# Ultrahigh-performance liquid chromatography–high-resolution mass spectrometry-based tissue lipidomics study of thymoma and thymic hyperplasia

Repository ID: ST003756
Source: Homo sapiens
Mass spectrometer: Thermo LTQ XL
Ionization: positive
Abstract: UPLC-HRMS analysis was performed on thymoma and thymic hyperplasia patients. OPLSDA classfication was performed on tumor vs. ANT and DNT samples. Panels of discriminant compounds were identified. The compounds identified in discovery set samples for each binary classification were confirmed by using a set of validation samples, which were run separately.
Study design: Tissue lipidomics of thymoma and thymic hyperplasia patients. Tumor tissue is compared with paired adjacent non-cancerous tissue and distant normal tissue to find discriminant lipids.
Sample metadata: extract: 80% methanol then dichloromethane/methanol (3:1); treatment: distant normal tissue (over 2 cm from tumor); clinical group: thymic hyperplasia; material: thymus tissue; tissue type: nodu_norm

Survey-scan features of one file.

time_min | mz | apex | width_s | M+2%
6.69 | 758.291 | 4.1e3 | 9 | -
6.69 | 1141.914 | 3.9e3 | 8 | -
6.69 | 355.368 | 3.8e3 | 19 | -
6.69 | 618.333 | 3.6e3 | 17 | -
6.69 | 793.178 | 3.0e3 | 12 | -
6.71 | 762.579 | 1.2e4 | 13 | -
6.71 | 842.519 | 1.0e4 | 12 | -
6.71 | 759.517 | 9.6e3 | 13 | -
6.71 | 942.524 | 6.6e3 | 15 | -
6.71 | 758.269 | 5.4e3 | 12 | -
6.71 | 758.884 | 4.6e3 | 12 | -
6.71 | 186.149 | 3.0e3 | 69 | -
6.71 | 198.217 | 2.9e3 | 46 | -
6.73 | 758.417 | 6.6e3 | 6 | -
6.73 | 846.541 | 5.7e3 | 14 | -
6.73 | 444.398 | 4.2e3 | 23 | -
6.73 | 180.081 | 3.4e3 | 77 | -
6.73 | 146.117 | 3.3e3 | 38 | -
6.73 | 793.553 | 3.2e3 | 11 | -
6.73 | 339.330 | 2.9e3 | 8 | -
6.74 | 759.540 | 2.8e4 | 13 | -
6.74 | 384.336 | 1.7e4 | 14 | -
6.74 | 384.356 | 1.5e4 | 81 | -
6.74 | 429.415 | 1.5e4 | 8 | -
6.74 | 806.566 | 9.9e3 | 13 | -
6.74 | 384.362 | 9.9e3 | 19 | -
6.74 | 102.128 | 7.1e3 | 8 | -
6.74 | 782.537 | 4.4e3 | 9 | -
6.74 | 788.595 | 3.9e3 | 17 | -
6.74 | 758.368 | 3.7e3 | 7 | -
6.74 | 241.538 | 3.2e3 | 24 | -
6.76 | 767.685 | 1.9e4 | 16 | -
6.76 | 789.667 | 9.9e3 | 15 | -
6.76 | 200.163 | 9.5e3 | 11 | -
6.76 | 384.332 | 9.5e3 | 10 | -
6.76 | 758.672 | 9.2e3 | 6 | -
6.76 | 759.482 | 6.8e3 | 8 | -
6.76 | 338.329 | 6.6e3 | 30 | -
6.76 | 800.643 | 5.2e3 | 55 | -
6.76 | 663.453 | 5.0e3 | 8 | -
6.76 | 172.153 | 4.5e3 | 14 | -
6.76 | 315.477 | 3.8e3 | 26 | -
6.76 | 429.367 | 3.7e3 | 19 | -
6.76 | 432.237 | 3.2e3 | 19 | -
6.76 | 900.553 | 2.9e3 | 14 | -
6.76 | 430.396 | 2.8e3 | 22 | -
6.76 | 124.039 | 2.8e3 | 8 | -
6.76 | 331.340 | 2.7e3 | 36 | -
6.77 | 198.298 | 1.3e4 | 19 | -
6.77 | 758.440 | 6.5e3 | 13 | -
6.77 | 196.149 | 4.1e3 | 17 | -
6.77 | 790.548 | 4.1e3 | 8 | -
6.77 | 352.321 | 2.7e3 | 41 | -
6.79 | 784.538 | 5.5e3 | 12 | -
6.81 | 787.593 | 2.0e4 | 13 | -
6.81 | 784.659 | 5.0e3 | 12 | -
6.81 | 784.519 | 5.0e3 | 11 | -
6.81 | 784.640 | 4.0e3 | 7 | -
6.81 | 158.118 | 3.4e3 | 30 | -
6.81 | 784.508 | 3.3e3 | 5 | -
6.81 | 411.769 | 3.2e3 | 11 | -
6.84 | 522.596 | 1.2e4 | 12 | -
6.84 | 209.154 | 3.4e3 | 123 | -
6.84 | 141.138 | 3.0e3 | 8 | -
6.86 | 212.149 | 3.7e3 | 42 | -
6.86 | 413.382 | 2.9e3 | 30 | -
6.86 | 181.101 | 2.8e3 | 30 | -
6.86 | 296.186 | 2.6e3 | 7 | -
6.87 | 632.524 | 3.0e4 | 11 | 8
6.87 | 784.553 | 7.0e3 | 24 | -
6.87 | 221.060 | 4.4e3 | 17 | -
6.87 | 300.202 | 3.3e3 | 82 | -
6.87 | 430.386 | 3.0e3 | 10 | -
6.89 | 660.555 | 9.1e3 | 10 | -
6.89 | 818.603 | 5.3e3 | 14 | -
6.89 | 146.081 | 2.8e3 | 13 | -
6.89 | 119.089 | 2.8e3 | 7 | -
6.89 | 868.535 | 2.7e3 | 10 | -
6.89 | 174.055 | 2.6e3 | 4 | -
6.91 | 157.134 | 9.7e3 | 16 | -
6.91 | 556.528 | 4.0e3 | 11 | -
6.91 | 185.165 | 3.2e3 | 9 | -
6.91 | 307.055 | 2.7e3 | 71 | -
6.92 | 759.553 | 1.2e4 | 14 | -
6.92 | 904.589 | 1.2e4 | 11 | -
6.92 | 198.299 | 1.1e4 | 15 | -
6.92 | 139.123 | 8.5e3 | 13 | -
6.92 | 200.166 | 7.8e3 | 6 | -
6.92 | 172.133 | 6.3e3 | 70 | -
6.92 | 768.542 | 5.7e3 | 10 | -
6.92 | 758.462 | 4.2e3 | 23 | -
6.92 | 966.122 | 4.0e3 | 14 | -
6.92 | 273.494 | 3.8e3 | 27 | -
6.92 | 612.592 | 3.6e3 | 7 | -
6.92 | 346.906 | 3.5e3 | 14 | -
6.92 | 618.323 | 2.8e3 | 11 | -
6.92 | 384.384 | 2.8e3 | 5 | -
6.94 | 524.503 | 1.0e4 | 10 | -
6.94 | 275.212 | 5.8e3 | 42 | -
6.94 | 100.112 | 5.5e3 | 14 | -
6.94 | 272.222 | 4.9e3 | 62 | -
6.94 | 428.392 | 4.3e3 | 14 | -
6.94 | 383.399 | 3.6e3 | 11 | -
6.94 | 385.360 | 3.3e3 | 33 | -
6.94 | 428.338 | 3.2e3 | 9 | -
6.96 | 690.542 | 5.8e3 | 13 | -
6.96 | 758.701 | 3.3e3 | 12 | -
6.96 | 516.425 | 2.8e3 | 19 | -
6.97 | 429.416 | 1.3e4 | 13 | -
6.97 | 145.017 | 3.1e3 | 17 | -
6.99 | 429.428 | 4.4e3 | 19 | -
6.99 | 525.506 | 4.2e3 | 9 | -
6.99 | 138.091 | 4.0e3 | 67 | -
6.99 | 759.641 | 3.5e3 | 20 | -
7.01 | 429.391 | 1.3e4 | 33 | -
7.01 | 494.580 | 4.5e3 | 15 | -
7.01 | 272.938 | 2.6e3 | 25 | -
7.03 | 759.530 | 4.1e3 | 13 | -
7.03 | 741.534 | 3.2e3 | 6 | -
7.04 | 190.106 | 3.1e3 | 28 | -
7.06 | 884.841 | 3.5e3 | 10 | -
7.08 | 877.905 | 2.5e4 | 9 | 17
7.08 | 769.582 | 5.4e3 | 13 | -
7.08 | 1157.010 | 4.4e3 | 11 | -
7.08 | 792.552 | 2.9e3 | 29 | -
7.09 | 720.553 | 3.1e4 | 12 | 9
7.09 | 717.589 | 1.2e4 | 15 | -
7.09 | 113.071 | 3.0e3 | 34 | -
7.11 | 774.542 | 2.1e4 | 13 | 13
7.11 | 759.613 | 5.8e3 | 7 | -
7.11 | 494.550 | 3.4e3 | 12 | -
7.11 | 785.548 | 3.0e3 | 8 | -
7.11 | 142.026 | 2.8e3 | 39 | -
7.11 | 784.517 | 2.7e3 | 9 | -
7.13 | 663.457 | 3.8e3 | 11 | -
7.13 | 429.367 | 3.3e3 | 25 | -
7.13 | 472.447 | 3.3e3 | 19 | -
7.13 | 314.269 | 3.2e3 | 29 | -
7.13 | 430.398 | 3.1e3 | 9 | -
7.13 | 124.039 | 2.9e3 | 51 | -
7.13 | 432.415 | 2.6e3 | 8 | -
7.14 | 716.557 | 1.3e4 | 24 | -
7.14 | 198.296 | 9.6e3 | 24 | -
7.14 | 784.640 | 2.8e3 | 14 | -
7.16 | 429.376 | 9.1e3 | 7 | -
7.16 | 784.563 | 5.8e3 | 20 | -
7.16 | 758.503 | 5.0e3 | 4 | -
7.16 | 100.075 | 4.2e3 | 37 | -
7.16 | 784.654 | 3.0e3 | 9 | -
7.16 | 766.606 | 3.0e3 | 14 | -
7.16 | 785.622 | 2.8e3 | 17 | -
7.18 | 384.336 | 1.2e4 | 11 | -
7.18 | 338.323 | 4.7e3 | 15 | -
7.18 | 279.094 | 3.8e3 | 33 | -
7.18 | 429.437 | 3.2e3 | 11 | -
7.19 | 834.611 | 4.8e3 | 8 | -
7.19 | 229.200 | 3.3e3 | 39 | -
7.19 | 536.502 | 3.2e3 | 14 | -
7.19 | 181.102 | 2.6e3 | 10 | -
7.23 | 339.334 | 3.0e3 | 32 | -
7.25 | 746.568 | 2.1e4 | 16 | 14
7.25 | 766.551 | 7.2e3 | 21 | -
7.25 | 429.378 | 5.4e3 | 16 | -
7.26 | 438.466 | 8.2e3 | 10 | -
7.26 | 102.126 | 7.9e3 | 11 | -
7.26 | 812.619 | 3.5e3 | 9 | -
7.26 | 287.074 | 3.1e3 | 56 | -
7.26 | 205.086 | 3.1e3 | 44 | -
7.26 | 265.144 | 2.7e3 | 27 | -
7.28 | 146.081 | 3.2e3 | 10 | -
7.30 | 429.386 | 6.4e3 | 15 | -
7.30 | 141.113 | 4.4e3 | 28 | -
7.30 | 638.214 | 4.3e3 | 11 | -
7.30 | 610.161 | 4.0e3 | 8 | -
7.30 | 339.329 | 2.8e3 | 10 | -
7.31 | 796.583 | 2.3e4 | 12 | 15
7.31 | 614.176 | 1.4e4 | 10 | -
7.33 | 429.417 | 1.3e4 | 35 | -
7.33 | 144.102 | 4.0e3 | 13 | -
7.33 | 822.598 | 3.5e3 | 14 | -
7.33 | 119.089 | 3.0e3 | 32 | -
7.33 | 471.415 | 2.8e3 | 73 | -
7.35 | 485.466 | 6.2e3 | 58 | -
7.35 | 212.150 | 3.2e3 | 15 | -
7.35 | 611.170 | 3.1e3 | 6 | -
7.37 | 749.544 | 3.0e3 | 8 | -
7.38 | 123.091 | 5.4e3 | 37 | -
7.38 | 111.055 | 3.4e3 | 24 | -
7.38 | 161.108 | 2.7e3 | 14 | -
7.40 | 819.607 | 3.2e3 | 8 | -
7.40 | 184.181 | 2.7e3 | 18 | -
7.40 | 356.940 | 2.7e3 | 22 | -
7.43 | 384.336 | 1.2e4 | 40 | -
7.43 | 429.392 | 9.5e3 | 21 | -
7.43 | 430.421 | 2.7e3 | 60 | -
7.45 | 338.334 | 4.3e3 | 16 | -
7.45 | 742.506 | 3.6e3 | 7 | -
7.45 | 886.629 | 2.8e3 | 8 | -
7.49 | 743.547 | 7.2e3 | 6 | -
7.49 | 200.160 | 7.1e3 | 5 | -
